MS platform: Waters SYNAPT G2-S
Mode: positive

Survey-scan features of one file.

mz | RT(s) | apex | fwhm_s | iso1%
271.282 | 858 | 2.2e2 | 2 | -
343.297 | 858 | 3.8e2 | 2 | -
140.002 | 858 | 3.2e2 | 4 | -
898.679 | 858 | 3.0e2 | 2 | -
1015.713 | 858 | 2.6e2 | 1 | -
759.547 | 858 | 2.5e2 | 1 | -
985.718 | 858 | 2.5e2 | 1 | -
840.626 | 858 | 2.4e2 | 2 | -
633.507 | 858 | 2.3e2 | 2 | -
691.520 | 858 | 2.3e2 | 2 | -
603.531 | 858 | 4.5e2 | 10 | -
812.611 | 858 | 4.4e2 | 1 | -
617.510 | 858 | 4.1e2 | 8 | -
427.303 | 858 | 3.5e2 | 2 | -
990.681 | 858 | 3.2e2 | 3 | -
760.571 | 858 | 3.0e2 | 4 | -
730.930 | 858 | 2.9e2 | 5 | -
997.691 | 858 | 2.7e2 | 3 | -
421.345 | 858 | 2.1e2 | 2 | -
761.589 | 858 | 4.6e2 | 8 | -
843.595 | 858 | 4.1e2 | 7 | -
290.088 | 858 | 3.8e2 | 5 | -
939.699 | 858 | 3.3e2 | 4 | -
947.798 | 858 | 2.9e2 | 7 | -
967.707 | 858 | 2.8e2 | 5 | -
878.740 | 858 | 2.7e2 | 3 | -
938.750 | 858 | 4.5e2 | 4 | -
829.579 | 858 | 3.9e2 | 1 | -
393.300 | 858 | 3.8e2 | 6 | -
900.681 | 858 | 3.2e2 | 3 | -
207.102 | 858 | 3.0e2 | 5 | -
685.433 | 858 | 2.9e2 | 4 | -
737.933 | 858 | 2.8e2 | 1 | 135
717.528 | 858 | 2.8e2 | 1 | -
744.583 | 858 | 2.3e2 | 3 | -
935.732 | 859 | 4.8e2 | 2 | -
953.739 | 859 | 4.7e2 | 6 | 51
419.314 | 859 | 3.4e2 | 4 | -
859.577 | 859 | 3.0e2 | 2 | -
377.327 | 859 | 2.9e2 | 3 | -
975.755 | 859 | 2.5e2 | 3 | -
943.707 | 859 | 4.5e2 | 3 | 52
931.746 | 859 | 3.8e2 | 3 | -
813.586 | 859 | 3.7e2 | 2 | -
812.623 | 859 | 2.9e2 | 1 | -
313.179 | 859 | 2.9e2 | 6 | -
158.013 | 859 | 2.8e2 | 2 | -
606.553 | 859 | 2.7e2 | 3 | -
989.686 | 859 | 2.7e2 | 3 | -
661.465 | 859 | 2.6e2 | 4 | -
953.711 | 859 | 2.4e2 | 6 | -
819.649 | 859 | 2.3e2 | 1 | -
771.613 | 859 | 4.9e2 | 1 | 48
881.684 | 859 | 4.5e2 | 7 | -
668.618 | 859 | 4.4e2 | 9 | -
614.485 | 859 | 4.3e2 | 8 | -
926.724 | 859 | 4.2e2 | 3 | -
468.382 | 859 | 3.7e2 | 5 | -
989.703 | 859 | 3.6e2 | 6 | -
923.694 | 859 | 3.4e2 | 5 | -
685.554 | 859 | 3.1e2 | 7 | -
844.599 | 859 | 2.7e2 | 4 | -
1131.790 | 859 | 2.7e2 | 4 | -
675.517 | 859 | 2.4e2 | 3 | -
941.674 | 859 | 3.0e2 | 5 | -
904.758 | 859 | 2.7e2 | 4 | -
967.731 | 859 | 2.5e2 | 3 | -
482.403 | 860 | 4.6e2 | 6 | -
442.300 | 860 | 2.5e2 | 4 | -
941.713 | 860 | 3.2e2 | 6 | -
825.581 | 860 | 3.1e2 | 3 | -
570.458 | 860 | 3.0e2 | 9 | -
829.614 | 860 | 2.7e2 | 3 | -
496.421 | 860 | 2.2e2 | 2 | -
945.786 | 860 | 5.0e2 | 10 | -
641.509 | 860 | 4.0e2 | 7 | -
958.709 | 860 | 3.5e2 | 6 | -
937.755 | 860 | 3.3e2 | 1 | -
903.713 | 860 | 3.2e2 | 2 | -
855.589 | 860 | 3.2e2 | 7 | -
958.750 | 860 | 3.1e2 | 2 | -
629.476 | 860 | 2.5e2 | 4 | -
329.315 | 860 | 2.3e2 | 2 | -
901.710 | 861 | 4.3e2 | 6 | -
591.493 | 861 | 4.3e2 | 4 | -
737.940 | 861 | 3.8e2 | 4 | -
573.489 | 861 | 3.7e2 | 4 | -
969.732 | 861 | 3.5e2 | 3 | -
668.654 | 861 | 3.5e2 | 6 | -
869.722 | 861 | 3.0e2 | 1 | -
204.087 | 861 | 2.9e2 | 2 | -
978.770 | 861 | 2.9e2 | 2 | -
124.965 | 861 | 2.7e2 | 3 | -
970.751 | 861 | 2.2e2 | 2 | -
889.580 | 861 | 4.3e2 | 4 | -
813.606 | 861 | 3.8e2 | 4 | -
630.617 | 861 | 3.5e2 | 5 | -
955.757 | 861 | 3.3e2 | 10 | -
628.499 | 861 | 3.1e2 | 7 | -
670.555 | 861 | 2.5e2 | 2 | -
657.501 | 861 | 2.4e2 | 3 | -
325.214 | 861 | 2.3e2 | 4 | -
605.477 | 861 | 4.6e2 | 7 | -
801.580 | 861 | 4.5e2 | 6 | -
957.738 | 861 | 4.0e2 | 2 | -
957.687 | 861 | 3.7e2 | 2 | 64
871.591 | 861 | 3.5e2 | 5 | -
795.693 | 861 | 3.5e2 | 6 | -
787.592 | 861 | 2.9e2 | 2 | -
383.309 | 861 | 2.8e2 | 2 | -
835.640 | 861 | 2.8e2 | 1 | 69
951.711 | 861 | 2.8e2 | 2 | -
760.583 | 861 | 2.7e2 | 4 | -
933.706 | 861 | 2.3e2 | 4 | -
913.723 | 861 | 4.1e2 | 2 | -
821.661 | 861 | 3.5e2 | 13 | -
937.743 | 861 | 3.5e2 | 11 | -
859.698 | 861 | 3.5e2 | 3 | -
664.457 | 861 | 3.5e2 | 4 | -
815.591 | 861 | 3.1e2 | 2 | -
469.329 | 861 | 2.9e2 | 4 | -
983.718 | 861 | 2.9e2 | 6 | -
987.672 | 861 | 2.7e2 | 1 | -
827.634 | 861 | 2.5e2 | 2 | -
771.593 | 861 | 2.2e2 | 4 | -
825.572 | 861 | 2.2e2 | 5 | -
601.513 | 862 | 4.9e2 | 3 | -
474.401 | 862 | 4.1e2 | 6 | -
761.576 | 862 | 3.5e2 | 4 | -
945.726 | 862 | 3.3e2 | 2 | -
804.604 | 862 | 3.1e2 | 6 | -
975.725 | 862 | 2.6e2 | 1 | -
931.757 | 862 | 2.6e2 | 4 | -
814.605 | 862 | 2.4e2 | 6 | -
848.635 | 862 | 2.3e2 | 2 | -
817.578 | 862 | 4.4e2 | 6 | -
827.594 | 862 | 3.2e2 | 2 | -
795.682 | 862 | 3.1e2 | 3 | -
717.546 | 862 | 2.4e2 | 3 | -
443.338 | 862 | 2.4e2 | 7 | -
819.637 | 862 | 2.2e2 | 1 | -
991.714 | 862 | 3.7e2 | 4 | -
788.603 | 862 | 3.5e2 | 6 | -
363.311 | 862 | 3.3e2 | 4 | -
917.684 | 862 | 2.9e2 | 10 | -
950.720 | 862 | 2.9e2 | 4 | -
605.608 | 862 | 2.8e2 | 5 | -
833.560 | 862 | 2.6e2 | 9 | -
1160.820 | 862 | 2.4e2 | 2 | -
584.474 | 862 | 4.7e2 | 4 | -
798.631 | 862 | 4.2e2 | 7 | -
954.725 | 862 | 3.7e2 | 3 | 76
760.575 | 862 | 3.4e2 | 5 | -
967.723 | 862 | 3.3e2 | 5 | -
497.392 | 862 | 2.7e2 | 3 | -
887.734 | 862 | 2.5e2 | 7 | -
885.595 | 862 | 2.3e2 | 3 | -
604.607 | 862 | 4.2e2 | 4 | -
929.754 | 862 | 3.9e2 | 1 | -
355.282 | 862 | 3.0e2 | 8 | -
841.622 | 862 | 2.7e2 | 2 | -
993.724 | 862 | 2.6e2 | 3 | -
325.214 | 862 | 2.3e2 | 2 | -
602.520 | 862 | 2.1e2 | 2 | -
789.590 | 862 | 2.1e2 | 1 | -
149.024 | 863 | 3.1e2 | 5 | -
507.368 | 863 | 2.8e2 | 9 | -
831.589 | 863 | 2.7e2 | 5 | -
496.419 | 863 | 2.5e2 | 6 | -
897.652 | 863 | 2.3e2 | 3 | -
957.713 | 863 | 2.1e2 | 4 | -
313.277 | 864 | 3.0e2 | 3 | -
799.573 | 864 | 2.9e2 | 4 | -
192.160 | 864 | 2.1e2 | 5 | -
913.729 | 864 | 4.0e2 | 5 | -
953.751 | 864 | 3.1e2 | 5 | -
914.751 | 864 | 3.1e2 | 5 | -
385.310 | 864 | 2.3e2 | 4 | -
928.730 | 865 | 4.9e2 | 3 | -
716.549 | 865 | 4.8e2 | 2 | 56
969.731 | 865 | 2.8e2 | 4 | -
946.783 | 865 | 2.8e2 | 4 | -
936.729 | 865 | 2.3e2 | 4 | -
793.675 | 865 | 2.2e2 | 6 | -
883.684 | 865 | 3.9e2 | 3 | -
945.795 | 865 | 3.4e2 | 3 | -
589.483 | 865 | 3.2e2 | 5 | -
341.092 | 865 | 3.1e2 | 6 | -
853.656 | 865 | 2.8e2 | 7 | -
923.694 | 865 | 2.8e2 | 4 | -
919.760 | 865 | 2.7e2 | 3 | -
954.734 | 865 | 2.7e2 | 3 | -
884.712 | 865 | 2.6e2 | 3 | -
903.729 | 865 | 2.2e2 | 3 | -
885.725 | 865 | 4.3e2 | 4 | -
608.566 | 865 | 3.1e2 | 7 | -
519.403 | 865 | 2.6e2 | 5 | -
384.336 | 866 | 4.1e2 | 2 | -
937.730 | 866 | 3.6e2 | 4 | -
366.280 | 866 | 2.1e2 | 3 | -
124.087 | 866 | 4.2e2 | 3 | -
959.742 | 866 | 2.9e2 | 4 | -
941.672 | 866 | 2.9e2 | 2 | -
409.284 | 866 | 2.8e2 | 4 | -
385.237 | 866 | 2.7e2 | 1 | -
675.517 | 866 | 2.6e2 | 2 | -
839.644 | 866 | 2.6e2 | 2 | -
997.677 | 866 | 2.5e2 | 3 | -
902.690 | 866 | 2.2e2 | 7 | -
705.513 | 866 | 2.2e2 | 2 | -
811.598 | 866 | 4.2e2 | 4 | -
672.521 | 866 | 4.0e2 | 5 | -
981.680 | 866 | 3.7e2 | 1 | -
971.655 | 866 | 3.5e2 | 2 | -
907.705 | 866 | 3.4e2 | 2 | -
886.721 | 866 | 2.6e2 | 3 | -
761.563 | 866 | 2.6e2 | 3 | -
871.592 | 866 | 2.4e2 | 2 | -
786.601 | 866 | 2.3e2 | 2 | -
943.728 | 866 | 2.2e2 | 2 | -
618.612 | 866 | 3.4e2 | 3 | -
855.602 | 866 | 3.1e2 | 2 | -
329.316 | 866 | 2.4e2 | 9 | -
813.593 | 867 | 4.6e2 | 2 | -
936.741 | 867 | 4.3e2 | 2 | -
688.150 | 867 | 4.0e2 | 5 | -
827.587 | 867 | 3.0e2 | 3 | -
290.087 | 867 | 2.4e2 | 2 | -
797.631 | 867 | 4.0e2 | 4 | -
381.251 | 867 | 4.0e2 | 6 | -
945.719 | 867 | 3.8e2 | 3 | -
897.667 | 867 | 3.3e2 | 3 | -
957.760 | 867 | 2.7e2 | 9 | -
785.600 | 867 | 2.6e2 | 6 | -
837.591 | 867 | 2.4e2 | 2 | -
928.704 | 867 | 5.0e2 | 3 | 87
575.510 | 867 | 3.6e2 | 2 | -
901.692 | 867 | 3.3e2 | 6 | -
957.697 | 867 | 3.2e2 | 2 | -
816.607 | 867 | 2.7e2 | 2 | -
556.446 | 867 | 2.5e2 | 3 | -
815.574 | 867 | 2.4e2 | 5 | -
600.512 | 867 | 3.7e2 | 3 | -
721.513 | 867 | 3.5e2 | 4 | -
663.463 | 867 | 2.9e2 | 3 | -
967.709 | 867 | 2.8e2 | 3 | -
655.471 | 867 | 2.7e2 | 3 | -
631.470 | 867 | 4.1e2 | 1 | -
946.716 | 867 | 4.0e2 | 3 | -
943.702 | 867 | 3.9e2 | 5 | -
360.364 | 868 | 4.9e2 | 6 | -
217.105 | 868 | 4.4e2 | 2 | -
787.591 | 868 | 3.6e2 | 3 | -
923.678 | 868 | 2.9e2 | 3 | -
803.595 | 868 | 2.7e2 | 1 | -
955.716 | 868 | 2.6e2 | 3 | -
843.609 | 868 | 2.5e2 | 9 | -
149.023 | 868 | 3.0e2 | 2 | -
911.710 | 868 | 3.0e2 | 2 | -
940.681 | 868 | 2.6e2 | 2 | -
843.590 | 868 | 2.6e2 | 5 | -
813.599 | 868 | 4.2e2 | 2 | -
247.165 | 868 | 2.6e2 | 6 | -
945.706 | 869 | 3.2e2 | 8 | -
167.155 | 869 | 2.8e2 | 5 | -
139.989 | 869 | 2.3e2 | 2 | -
925.714 | 869 | 3.9e2 | 1 | -
157.975 | 869 | 3.8e2 | 4 | -
443.335 | 869 | 2.6e2 | 2 | -
953.727 | 869 | 2.6e2 | 3 | -
301.075 | 869 | 2.3e2 | 3 | -
956.727 | 869 | 2.8e2 | 3 | -
881.674 | 869 | 2.5e2 | 2 | -
984.713 | 869 | 2.2e2 | 4 | -
338.968 | 869 | 2.7e2 | 3 | -
857.608 | 869 | 2.6e2 | 3 | -
813.605 | 869 | 2.2e2 | 2 | -
517.696 | 870 | 3.8e2 | 2 | -
473.399 | 870 | 3.3e2 | 2 | -
967.722 | 870 | 2.4e2 | 2 | -
788.582 | 870 | 2.4e2 | 3 | -
393.311 | 870 | 3.5e2 | 5 | -
941.689 | 870 | 3.2e2 | 2 | -
441.293 | 870 | 2.5e2 | 2 | -
104.993 | 871 | 4.2e2 | 3 | -
366.280 | 871 | 2.5e2 | 2 | -
180.979 | 871 | 2.2e2 | 3 | -
927.717 | 871 | 3.4e2 | 2 | -
139.124 | 871 | 4.1e2 | 3 | -
124.025 | 871 | 2.2e2 | 5 | -
194.118 | 872 | 5.0e2 | 3 | -
836.155 | 872 | 4.9e2 | 2 | -
1020.365 | 872 | 3.4e2 | 1 | -
403.536 | 873 | 4.3e2 | 2 | -
837.152 | 873 | 4.9e2 | 2 | -
806.071 | 873 | 3.4e2 | 3 | -
381.085 | 874 | 4.4e2 | 2 | -
